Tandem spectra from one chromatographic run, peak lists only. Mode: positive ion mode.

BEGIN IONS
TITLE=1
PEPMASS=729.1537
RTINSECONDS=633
685.4347 100
727.4702 81
706.4859 68
706.1523 65
686.4359 54
706.8207 29
707.1556 24
725.4878 19
726.5054 18
725.8253 14
687.4495 13
726.1641 11
705.8063 9
705.4108 8
706.7252 8
725.1403 8
706.0445 7
662.4460 6
725.5879 6
683.4680 5
707.2053 5
725.3732 5
END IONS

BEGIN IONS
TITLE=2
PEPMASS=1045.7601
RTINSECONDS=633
1045.7661 100
1044.2297 79
87.0439 39
854.5970 33
175.1352 32
1024.2408 26
447.2903 22
506.3381 22
911.6378 21
1042.2697 21
429.2740 21
679.4651 21
737.4993 20
1041.7737 20
1042.7749 20
157.1206 19
501.3393 18
563.3792 18
1043.2812 17
680.4539 16
99.0775 15
1026.5305 15
END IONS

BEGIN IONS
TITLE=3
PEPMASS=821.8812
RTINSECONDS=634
821.8876 100
820.2332 62
819.8940 53
87.0433 16
818.5795 14
145.0810 7
818.2638 7
117.0882 7
603.2218 7
706.8309 7
806.8840 7
786.5645 6
81.0274 6
757.0179 6
258.1654 6
805.1274 6
287.6876 6
432.8069 6
447.9027 6
625.5236 6
423.2711 5
787.1726 5
END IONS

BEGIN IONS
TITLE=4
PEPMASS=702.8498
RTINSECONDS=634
117.0908 100
699.4794 87
505.3368 81
447.2903 79
175.1327 73
679.4645 71
247.8306 70
99.0813 69
467.3090 68
496.3339 66
186.1235 64
389.2447 63
87.0439 61
563.3763 60
305.8771 55
621.4189 54
228.8118 52
438.2921 51
365.1314 49
331.2179 48
313.1990 47
409.2694 45
END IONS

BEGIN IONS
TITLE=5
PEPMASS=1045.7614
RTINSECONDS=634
1044.2361 100
87.0450 63
447.2966 45
505.3388 42
563.3769 39
853.5988 38
81.0315 37
1043.2582 37
679.4639 33
737.5025 30
795.5475 24
1023.7297 23
619.4158 23
969.6595 22
1039.8590 21
1024.7139 20
117.0899 20
1023.6786 19
738.4907 19
1042.7719 19
1024.1678 18
235.1788 17
END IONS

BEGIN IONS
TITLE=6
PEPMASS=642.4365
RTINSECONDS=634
640.4133 100
642.4421 73
640.9091 63
337.1078 16
117.0891 14
640.6487 12
342.2572 11
640.7932 11
81.0314 10
203.1220 10
319.2003 9
322.2195 9
325.1967 9
639.4299 9
144.9867 8
291.2236 8
603.0042 8
639.4606 8
158.9632 7
617.9084 7
180.1868 7
351.1678 7
END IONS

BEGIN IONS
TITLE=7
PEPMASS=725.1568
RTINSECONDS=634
685.4366 100
686.4410 43
706.8167 41
706.4799 36
706.1583 22
707.1435 13
723.5043 12
337.1120 10
87.0418 9
439.2028 9
723.1461 9
258.1652 9
551.7098 8
365.1368 8
117.0891 8
705.4677 8
722.5433 8
685.3558 7
321.2093 7
723.3587 7
416.9873 6
721.8343 6
END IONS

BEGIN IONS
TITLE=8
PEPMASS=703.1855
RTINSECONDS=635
117.0902 100
365.1367 81
679.4626 64
505.3335 61
267.1754 57
621.4164 56
215.1432 52
157.1218 50
525.3553 49
467.3072 47
325.2151 46
247.8317 46
302.2068 46
175.1321 43
438.2895 43
99.0822 43
233.1754 42
496.8344 42
554.3719 42
447.2912 42
380.2496 41
383.2625 41
END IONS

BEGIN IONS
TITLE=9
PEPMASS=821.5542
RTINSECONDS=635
821.5544 100
818.5850 33
200.1226 30
819.8990 25
87.0399 21
115.0744 13
276.8520 12
819.5407 12
702.4100 11
244.1736 11
788.1338 11
795.1592 10
707.4473 9
272.9742 9
472.2466 9
806.5418 9
818.5352 9
175.1332 9
806.5826 9
81.0325 9
596.8816 9
755.1575 9
END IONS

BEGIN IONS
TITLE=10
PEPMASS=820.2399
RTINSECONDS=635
87.0438 100
706.4861 80
818.5732 63
200.1221 54
816.0676 54
337.1039 53
157.1254 50
101.0943 48
817.0607 46
816.6086 41
145.0881 38
481.3113 38
705.8653 36
517.1334 35
816.9672 35
497.3314 33
706.1644 33
802.8590 33
686.4371 33
226.9497 32
816.5596 32
817.5235 32
END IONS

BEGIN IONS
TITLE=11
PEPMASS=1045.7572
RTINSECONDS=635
1045.7484 100
621.4170 57
1044.2136 32
795.5529 28
563.3745 28
157.1039 25
911.6349 24
1042.7845 24
969.6557 23
1024.1965 23
1043.7759 23
737.5098 22
1043.2633 22
117.0904 21
853.5712 20
87.0427 19
1023.6951 19
854.5959 18
448.2992 18
505.3434 16
796.5542 15
853.6113 15
END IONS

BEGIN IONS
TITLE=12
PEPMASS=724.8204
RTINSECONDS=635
685.4373 100
724.8208 47
706.1495 45
706.4828 33
686.4402 29
706.8258 23
87.0435 15
721.4949 14
723.1725 11
705.4626 9
200.1249 9
215.1501 8
722.5126 7
722.8843 6
687.4460 6
720.0009 5
686.3882 5
342.7719 5
704.4452 5
709.4922 4
115.0726 4
343.9017 4
END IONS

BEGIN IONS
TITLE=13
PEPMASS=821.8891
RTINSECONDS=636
821.8920 100
820.2260 36
707.1526 10
819.8928 10
806.8749 9
818.5831 8
787.7523 8
706.4858 7
787.0493 7
802.8970 7
806.5368 7
818.2852 7
818.9199 7
798.0446 7
818.1129 7
545.3768 7
229.1490 7
799.5302 5
87.0461 5
233.1743 5
271.0165 4
295.9784 4
END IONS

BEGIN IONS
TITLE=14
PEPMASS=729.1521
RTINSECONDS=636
685.4344 100
727.4707 74
706.4842 69
706.1481 62
686.4367 62
725.8284 61
706.8226 46
725.4994 43
726.1666 25
707.1487 22
725.1537 20
687.4500 15
726.8260 13
688.4393 13
726.0139 12
226.9524 10
337.1030 10
686.3894 10
727.6496 10
707.2723 9
726.4984 8
480.3220 8
END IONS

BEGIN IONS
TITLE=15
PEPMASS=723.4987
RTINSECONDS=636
685.4324 100
686.4326 36
87.0439 28
723.4969 25
706.1447 20
721.4860 17
706.4855 13
685.3699 13
720.6968 12
258.1660 11
721.6095 11
720.5069 10
81.0282 8
316.2209 8
233.1809 8
721.5513 8
701.1365 8
337.1008 8
721.8240 8
158.9907 8
429.2910 8
704.4814 7
END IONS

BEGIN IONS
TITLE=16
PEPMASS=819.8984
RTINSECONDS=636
819.9104 100
816.5697 81
203.1266 74
817.0507 73
815.5560 64
816.0439 61
817.6982 52
817.2421 48
87.0439 44
786.5231 41
817.9275 38
818.0177 36
818.2762 34
742.4919 33
728.8273 32
316.1912 31
341.1892 31
115.0728 30
487.3407 30
360.2062 28
686.4178 28
793.9327 28
END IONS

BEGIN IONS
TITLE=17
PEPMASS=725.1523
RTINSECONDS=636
725.1528 100
685.4368 88
706.1522 47
706.4874 42
686.4404 34
706.8227 29
723.4990 21
723.1636 10
687.4330 9
87.0435 8
722.5030 8
81.0318 8
721.5058 7
685.3624 5
203.1258 5
722.9411 5
707.1671 5
287.1788 5
295.8538 5
722.1616 4
315.2191 4
365.1507 4
END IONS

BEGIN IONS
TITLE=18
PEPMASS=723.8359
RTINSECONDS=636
685.4311 100
686.4357 59
706.1446 27
706.4910 25
721.5198 22
721.4888 20
87.0456 19
706.8286 18
723.8359 18
720.4844 16
258.1644 13
687.4400 13
157.1196 13
685.3577 12
81.0334 11
720.4275 11
719.9297 10
525.8508 10
717.4917 9
664.4605 8
353.9036 8
721.4243 8
END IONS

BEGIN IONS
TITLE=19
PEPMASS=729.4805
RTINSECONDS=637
685.4351 100
706.4847 53
727.4788 45
706.1480 42
686.4349 37
706.8159 33
727.9763 31
726.1542 26
707.1548 24
725.8159 19
687.4473 14
726.5126 9
725.5063 9
337.1130 8
707.5005 7
707.4667 6
726.0086 5
87.0457 5
247.1653 5
727.5721 5
689.4329 4
687.3757 4
END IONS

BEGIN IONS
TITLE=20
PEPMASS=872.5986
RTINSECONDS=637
559.5184 100
870.6085 58
203.1275 32
869.6055 31
870.0893 29
821.8863 22
843.5631 21
870.7552 21
87.0435 20
584.4641 20
117.0970 18
359.2035 18
857.5778 17
870.1387 17
563.4155 17
700.7947 17
870.1968 17
147.0581 16
560.5330 16
613.4459 16
819.6524 16
230.9912 16
END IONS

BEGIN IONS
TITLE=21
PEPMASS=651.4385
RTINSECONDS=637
337.1068 100
338.1097 21
648.4372 13
651.4331 8
648.1097 5
649.4421 4
649.1194 3
339.1125 3
337.0380 3
212.9773 2
648.3709 2
END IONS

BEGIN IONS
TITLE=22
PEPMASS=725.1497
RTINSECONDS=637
725.1547 100
685.4390 70
706.4861 43
706.1500 39
686.4382 29
723.4976 23
723.1694 16
706.8176 15
87.0443 15
721.5143 11
707.1475 10
722.5088 10
685.3749 9
200.1255 6
101.0957 6
287.1870 6
337.1057 6
233.1792 5
175.1387 5
243.1579 5
677.4503 4
663.4658 4
END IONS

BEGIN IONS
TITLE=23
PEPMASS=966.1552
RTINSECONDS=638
966.1674 100
963.6850 44
963.1723 19
961.6547 18
706.4775 15
337.1079 14
942.6554 13
814.5476 12
962.6741 12
364.2167 10
215.1512 9
744.8356 9
697.7914 9
706.5281 9
943.1414 9
236.1785 8
756.4080 8
162.9999 8
541.3813 8
560.8334 8
880.9453 8
298.1431 7
END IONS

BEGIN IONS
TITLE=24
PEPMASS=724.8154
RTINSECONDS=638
724.8181 100
685.4358 80
706.1474 33
706.4799 25
87.0426 24
686.4375 21
723.1624 20
706.8235 18
721.5029 13
81.0304 11
229.1429 11
203.1264 10
722.5119 10
200.1234 9
722.1940 9
117.0868 8
374.2426 7
723.0049 6
186.1214 5
707.1783 5
707.4949 5
721.8524 5
END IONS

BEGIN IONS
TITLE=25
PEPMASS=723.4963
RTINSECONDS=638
685.4391 100
87.0441 33
686.4371 28
706.4977 17
258.1680 16
721.5040 16
117.0896 15
706.1539 14
414.2578 13
81.0306 12
719.9973 11
554.3256 11
203.1333 10
157.1273 10
313.2038 10
200.1236 10
721.5911 10
365.1405 9
720.9688 9
337.1066 8
187.1345 8
389.2604 8
END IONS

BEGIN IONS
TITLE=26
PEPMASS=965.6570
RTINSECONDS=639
965.6562 100
962.1879 26
943.1552 22
963.6666 21
961.6468 20
963.1747 19
961.1692 18
944.1653 16
226.9592 16
157.1234 15
942.6558 15
931.6490 13
87.0432 13
785.5411 13
101.0735 12
939.7566 12
164.9304 11
651.4845 11
960.6813 11
934.8465 10
959.6475 10
962.6371 10
END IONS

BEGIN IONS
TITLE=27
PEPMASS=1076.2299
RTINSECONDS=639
1076.2245 100
1073.2460 20
1074.2576 13
1073.7577 13
1073.1791 6
1048.2174 5
1053.2203 5
1074.3376 5
1046.6882 4
1047.7393 4
81.0328 4
204.0693 4
399.2436 4
791.4801 4
1072.3020 4
1052.7615 4
619.4206 3
1074.5990 3
1053.7334 3
943.0947 3
188.0664 3
745.0850 3
END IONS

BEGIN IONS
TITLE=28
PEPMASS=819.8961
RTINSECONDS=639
819.8970 100
87.0448 79
816.0479 67
815.5688 60
816.5569 53
117.0919 36
706.8134 35
203.1272 30
817.0598 29
818.2389 27
81.0306 26
334.8869 25
341.1936 24
806.1998 24
372.2843 23
785.5223 22
510.3234 22
487.3216 21
158.1305 20
221.1368 20
736.4655 20
479.3609 19
END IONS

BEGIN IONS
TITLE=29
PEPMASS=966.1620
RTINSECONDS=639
966.1598 100
963.1705 25
963.6972 14
706.5148 11
964.2197 10
962.1785 10
943.1573 8
963.0469 8
964.1527 8
962.7018 8
693.9888 7
711.8400 7
163.0987 7
341.1349 7
938.9943 7
758.9590 7
791.8621 7
797.5015 7
101.0710 7
307.1454 7
132.9873 6
557.7070 6
END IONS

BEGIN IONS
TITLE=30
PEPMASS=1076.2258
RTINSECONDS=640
1076.2281 100
1073.2520 20
1073.7554 14
1074.2783 12
87.0458 8
1074.7246 5
1072.3007 3
248.0437 3
1074.0339 3
99.0814 3
1015.4187 3
261.1825 3
486.4820 3
571.3528 3
707.1904 3
895.6119 3
1047.7144 3
726.8159 3
1035.0204 3
1053.2241 3
939.5997 2
1048.2446 2
END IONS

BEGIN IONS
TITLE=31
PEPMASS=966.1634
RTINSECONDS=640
966.1688 100
964.2007 33
963.6810 32
963.1836 31
962.1840 22
964.6582 22
962.6638 21
252.8719 20
943.6601 18
944.1367 14
802.8820 13
942.6748 13
852.9731 12
931.1200 12
919.3334 12
961.6761 11
963.0717 11
255.1522 11
944.6639 11
203.1293 10
272.9605 10
226.9487 9
END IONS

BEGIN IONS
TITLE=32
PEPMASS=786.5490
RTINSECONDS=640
786.5397 100
783.1895 73
783.5325 68
782.8638 45
784.0514 39
783.0558 29
783.1414 29
757.0007 24
784.5521 24
756.5020 23
725.8602 22
784.9514 22
249.2344 21
762.5251 21
87.0450 19
736.9890 19
776.5864 18
734.4927 18
782.7856 17
125.0665 17
206.1488 16
783.8124 16
END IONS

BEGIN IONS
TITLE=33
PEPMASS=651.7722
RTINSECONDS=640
337.1054 100
338.1103 22
648.4351 8
649.4322 8
651.7762 8
339.1085 4
648.6756 2
648.9257 2
337.0542 2
END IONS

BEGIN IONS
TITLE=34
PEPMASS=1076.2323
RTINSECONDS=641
1076.2336 100
1073.2476 25
1073.7582 20
1074.2644 11
1053.2273 10
1074.2085 6
1054.2339 5
117.0900 5
1073.6506 5
679.4696 5
157.1233 5
226.9603 4
881.5970 4
1047.7208 4
989.6789 4
365.1595 4
1073.1713 4
115.0763 4
504.3381 3
87.0433 3
1049.2443 3
975.7003 3
END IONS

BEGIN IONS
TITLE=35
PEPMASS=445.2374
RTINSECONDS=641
445.2402 100
443.3364 23
399.2310 9
231.0448 8
90.9794 6
132.9883 5
102.0768 5
376.9825 5
400.2410 5
334.1740 4
216.9371 4
315.1092 4
443.2597 4
389.1768 4
408.2542 4
391.7376 3
89.0578 3
244.0251 3
343.1743 3
357.1822 3
427.1910 3
101.0665 3
END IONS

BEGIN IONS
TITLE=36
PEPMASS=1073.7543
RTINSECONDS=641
87.0442 100
1071.3026 85
1071.7825 67
1070.7721 58
145.0867 47
1047.7469 45
215.1500 43
785.5268 42
1054.2465 38
649.4312 37
1069.1666 37
293.1972 36
967.4207 36
201.1259 35
765.5101 35
1034.2546 35
899.8288 34
1024.6989 34
1048.7406 34
155.1064 31
229.1415 31
415.2163 31
END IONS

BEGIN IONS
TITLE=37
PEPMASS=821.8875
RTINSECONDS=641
821.8867 100
820.2455 55
819.8992 27
818.5983 20
87.0447 16
423.2686 13
817.8900 9
295.8597 8
398.9084 8
229.1437 8
175.1335 7
200.1218 7
786.0089 7
791.4965 6
797.5070 6
193.9336 6
337.1050 6
698.8744 6
806.8812 6
342.1947 5
745.8432 5
769.5058 5
END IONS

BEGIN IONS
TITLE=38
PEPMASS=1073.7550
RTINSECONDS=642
87.0432 100
1073.7499 82
337.1083 39
1070.7778 39
203.1281 33
424.2655 32
226.9540 31
1053.7433 31
1052.7211 29
1071.8320 29
1047.2106 27
1071.2720 27
989.1831 26
229.1429 25
769.0453 24
1061.7881 23
1036.5421 22
947.9448 22
259.1651 21
341.1977 20
736.8447 20
936.6453 20
END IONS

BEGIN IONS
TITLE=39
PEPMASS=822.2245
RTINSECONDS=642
822.2335 100
820.5765 52
820.2460 42
819.8998 40
87.0439 19
819.2471 17
818.5989 16
806.9898 14
819.5756 11
457.3039 11
157.1249 11
786.5444 10
787.5349 10
687.4321 10
802.5834 10
806.5601 9
198.1228 9
315.8804 8
803.2261 8
802.8876 8
203.1313 8
316.2093 8
END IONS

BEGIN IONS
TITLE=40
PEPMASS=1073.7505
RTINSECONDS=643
1073.7533 100
87.0417 37
1053.2380 19
1052.7411 19
203.1295 16
1053.7091 14
1069.7052 13
1067.7957 11
1031.7463 11
1022.2149 9
1071.7397 9
706.8243 9
799.5463 9
429.2814 9
117.0934 8
175.1395 8
186.1127 8
392.9032 8
99.0841 8
233.1800 8
917.1609 8
372.2144 8
END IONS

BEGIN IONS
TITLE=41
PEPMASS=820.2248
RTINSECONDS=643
820.2337 100
816.0588 63
87.0429 62
816.5804 55
818.5927 55
816.7007 39
89.0605 30
685.4422 28
686.4561 28
748.7047 27
806.5496 25
81.0280 24
106.1316 23
203.1332 21
786.0367 21
542.3569 20
611.9131 20
815.9141 19
816.7837 19
817.0812 19
638.7304 18
706.8001 18
END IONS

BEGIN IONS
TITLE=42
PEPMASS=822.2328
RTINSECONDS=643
822.2227 100
820.2364 45
820.5742 38
819.9064 35
818.6099 15
87.0445 10
588.5670 9
203.1376 8
818.9292 8
200.1233 8
720.4869 7
662.4888 7
802.2152 7
505.1446 6
313.8864 6
725.1464 6
175.1337 6
705.4556 6
319.2021 6
337.1024 6
470.3259 6
186.1256 6
END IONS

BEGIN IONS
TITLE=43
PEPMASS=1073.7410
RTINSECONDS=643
1073.7423 100
1053.2051 14
200.1237 13
1071.7688 13
1070.2131 12
1069.7250 12
87.0439 11
1053.7091 10
1070.7657 10
226.9538 10
989.1487 10
1056.0139 8
988.1852 8
506.3470 8
175.1316 7
291.2206 7
445.2770 7
907.0476 7
707.4775 7
905.5142 7
1054.2085 7
763.4827 7
END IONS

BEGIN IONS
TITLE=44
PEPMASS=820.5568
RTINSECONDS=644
817.0712 100
81.0297 69
818.9280 60
175.1348 60
818.2390 60
87.0445 59
818.5732 51
661.4486 44
817.5217 41
99.0807 40
101.0749 38
203.1247 38
803.2065 35
798.0790 34
341.2663 33
117.0895 32
198.1175 31
331.2197 31
264.1838 30
818.6778 30
532.4332 29
768.5251 29
END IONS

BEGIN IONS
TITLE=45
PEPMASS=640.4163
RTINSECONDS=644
640.4088 100
337.1060 35
101.0709 17
569.3181 13
311.2938 12
637.5069 12
157.1292 11
638.6332 11
421.2208 10
619.9696 10
300.1055 10
107.9668 10
365.1285 10
637.9227 10
88.0475 9
340.9561 9
255.2245 9
638.3771 9
638.4360 9
268.9762 8
319.2121 8
310.1634 8
END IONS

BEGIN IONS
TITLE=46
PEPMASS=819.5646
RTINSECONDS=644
815.5592 100
816.0566 85
81.0289 37
816.5626 37
816.6663 37
817.0787 26
326.8922 25
817.6961 25
819.5749 24
817.0372 24
559.3571 23
87.0442 22
686.4479 21
443.0035 20
797.5337 20
117.0908 19
337.1002 19
341.1694 19
817.2142 18
316.2002 18
484.9791 18
755.5344 17
END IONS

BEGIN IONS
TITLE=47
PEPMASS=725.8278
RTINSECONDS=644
725.8268 100
723.4909 22
685.4335 18
723.8411 16
724.1705 16
723.1555 16
686.4419 12
87.0439 11
203.1261 6
706.1422 6
706.4960 4
186.1213 4
117.0901 4
99.0801 4
563.3818 3
175.1315 3
688.4426 3
258.1622 3
248.1638 3
229.1424 3
561.3588 3
525.8485 3
END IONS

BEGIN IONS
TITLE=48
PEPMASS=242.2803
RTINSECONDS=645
124.8962 100
97.1026 73
140.9514 73
186.9987 65
199.2163 60
107.9562 58
85.8996 53
85.1015 50
175.9533 50
223.9741 50
201.0231 45
END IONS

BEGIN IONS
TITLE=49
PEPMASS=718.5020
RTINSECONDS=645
715.8162 100
87.0435 74
716.1644 61
715.4662 57
467.3054 39
117.0901 25
203.1268 25
716.8091 25
175.1317 20
438.2845 19
337.1045 18
715.7656 18
441.6545 17
200.1264 17
198.1250 16
503.3259 16
81.0293 15
447.2883 15
115.0748 15
338.1089 15
510.8369 15
99.0813 14
END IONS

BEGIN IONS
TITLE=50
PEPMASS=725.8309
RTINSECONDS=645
725.8298 100
723.8363 18
723.4932 17
685.4332 16
724.1793 15
723.1645 13
686.4381 8
99.0812 4
87.0430 4
305.8741 4
117.0928 3
115.0747 3
186.1214 3
81.0301 3
447.2875 3
200.1186 2
157.1199 2
724.2511 2
229.1414 2
175.1355 2
706.4900 2
709.4819 2
END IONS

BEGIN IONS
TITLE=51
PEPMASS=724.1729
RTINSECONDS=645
685.4357 100
686.4386 55
87.0425 40
258.1617 37
724.1778 36
117.0902 35
175.1320 25
229.1430 24
447.2879 22
525.3701 22
389.2500 21
203.1284 21
505.3375 21
721.4431 20
718.1627 20
409.2667 20
496.3315 20
721.5129 20
706.1310 19
287.1845 19
722.4882 17
273.1818 17
END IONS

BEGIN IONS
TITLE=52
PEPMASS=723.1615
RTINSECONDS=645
723.1601 100
87.0449 73
685.4312 57
721.4965 46
200.1216 35
686.4346 35
175.1321 35
233.1738 31
117.0909 31
621.4289 31
503.3113 21
215.1408 21
331.2214 19
505.3303 19
720.0045 17
719.5269 17
306.2112 16
186.1280 16
END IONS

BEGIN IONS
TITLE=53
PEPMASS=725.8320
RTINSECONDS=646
725.8285 100
723.8368 15
685.4313 12
723.1597 11
724.1766 10
723.5010 8
87.0435 7
686.4390 5
229.1430 5
99.0789 4
175.1330 3
687.4439 3
233.1748 3
724.2507 3
724.0932 3
117.0892 3
305.8726 3
186.1254 3
706.4902 2
313.1956 2
505.3352 2
496.3319 2
END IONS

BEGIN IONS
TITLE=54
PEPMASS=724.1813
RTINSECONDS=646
685.4369 100
686.4351 49
117.0891 35
87.0435 29
721.5012 27
99.0803 26
505.3225 24
215.1467 22
496.8469 20
186.1249 20
244.1648 17
363.9153 17
506.3331 16
447.2934 16
81.0301 16
389.2593 15
563.3821 15
722.1799 15
305.8661 14
525.3517 14
621.4233 14
721.8476 14
END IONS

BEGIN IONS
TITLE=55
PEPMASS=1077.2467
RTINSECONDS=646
1075.7189 100
1077.2471 77
1073.7430 24
1075.2808 12
1074.2428 12
1074.7787 12
1073.2390 7
1053.2258 7
1074.6526 5
203.1243 5
854.5745 5
87.0428 4
1027.7081 4
1047.7482 4
1075.5809 4
157.1221 4
429.2860 4
617.4127 4
1052.7035 4
911.6252 3
197.1149 3
969.6576 3
END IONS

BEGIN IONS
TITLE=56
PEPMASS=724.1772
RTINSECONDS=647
685.4385 100
87.0425 49
117.0906 48
724.1860 42
686.4399 31
215.1472 22
81.0321 21
233.1750 19
186.1253 19
305.8747 18
679.4594 18
287.1948 18
200.1283 16
99.0801 16
721.8306 15
525.3539 14
563.3692 14
438.2920 14
115.0765 14
380.2498 14
END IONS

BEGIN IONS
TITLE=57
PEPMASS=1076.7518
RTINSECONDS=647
1076.7402 100
1074.2529 14
1074.7697 11
1073.2485 10
1073.7517 10
1053.7355 5
81.0301 4
87.0437 4
503.3169 4
337.1038 4
1053.2273 3
970.6909 3
850.6151 3
389.2444 3
1074.7074 3
989.1545 3
849.7040 3
1052.7303 3
115.0751 3
726.1426 3
1073.9227 3
880.1585 2
END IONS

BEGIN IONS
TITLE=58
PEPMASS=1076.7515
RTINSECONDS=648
1076.7472 100
1073.7589 15
1074.2540 11
1074.7682 11
1073.2450 8
87.0434 5
1052.7129 4
337.1149 4
1053.2494 4
563.3877 3
795.5607 3
505.3356 3
766.9954 3
1067.7721 3
190.0786 3
719.4905 3
1073.5580 3
200.9568 2
631.3990 2
1033.2325 2
911.5911 2
270.9575 2
END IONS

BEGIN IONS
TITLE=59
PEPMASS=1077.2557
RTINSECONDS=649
1077.2520 100
1075.7250 40
1074.2686 14
1074.7677 14
1073.7594 9
1052.7229 6
795.5402 6
1073.2565 5
853.5942 4
1075.2815 4
1047.2081 3
969.6557 3
735.4781 3
200.1086 3
1033.3254 3
157.1293 3
725.8110 2
1047.7096 2
543.3610 2
621.4121 2
796.5585 2
891.8555 2
END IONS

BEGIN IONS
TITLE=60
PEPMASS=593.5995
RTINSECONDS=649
310.3120 100
593.6014 52
309.3257 28
311.3178 21
327.3367 20
337.1099 9
328.3412 7
310.2465 6
590.1413 6
423.9920 6
185.8952 5
588.1819 5
135.0041 5
590.0629 5
591.2953 5
386.2298 4
426.9456 4
215.0988 4
310.2750 4
487.0031 4
254.9320 4
256.2649 4
END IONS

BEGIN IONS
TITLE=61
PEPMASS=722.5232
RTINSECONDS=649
117.0906 100
685.4359 83
87.0432 70
175.1356 56
438.2887 56
409.2729 52
81.0301 49
325.2217 46
267.1767 44
496.8276 44
679.4696 43
305.8712 41
525.3539 41
157.1176 36
621.4191 35
306.2079 34
215.1445 33
496.3286 32
487.3212 31
247.8335 30
233.1739 30
389.2510 30
END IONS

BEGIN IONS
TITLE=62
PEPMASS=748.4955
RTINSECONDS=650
725.8342 100
725.4927 61
745.5073 55
726.1787 51
745.1730 31
744.8279 30
615.5856 19
726.4957 18
748.4930 18
744.5062 17
746.5457 13
745.8395 12
724.8125 11
158.1342 10
742.4718 10
727.1492 10
725.6534 9
652.3456 9
718.8430 9
622.6708 8
226.9558 8
101.0711 8
END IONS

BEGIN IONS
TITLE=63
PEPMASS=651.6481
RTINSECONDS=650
337.1042 100
338.1100 30
648.4410 14
648.7695 9
649.4218 6
648.1078 6
339.1155 3
226.9517 3
617.8872 2
309.3338 2
323.2266 2
337.2764 2
648.9608 2
602.4050 2
END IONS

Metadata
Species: Homo sapiens
Acquired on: maXis
Study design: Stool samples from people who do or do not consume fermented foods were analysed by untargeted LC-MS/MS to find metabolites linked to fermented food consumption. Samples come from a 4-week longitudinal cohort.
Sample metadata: material: feces
Project: Danone fermentation study
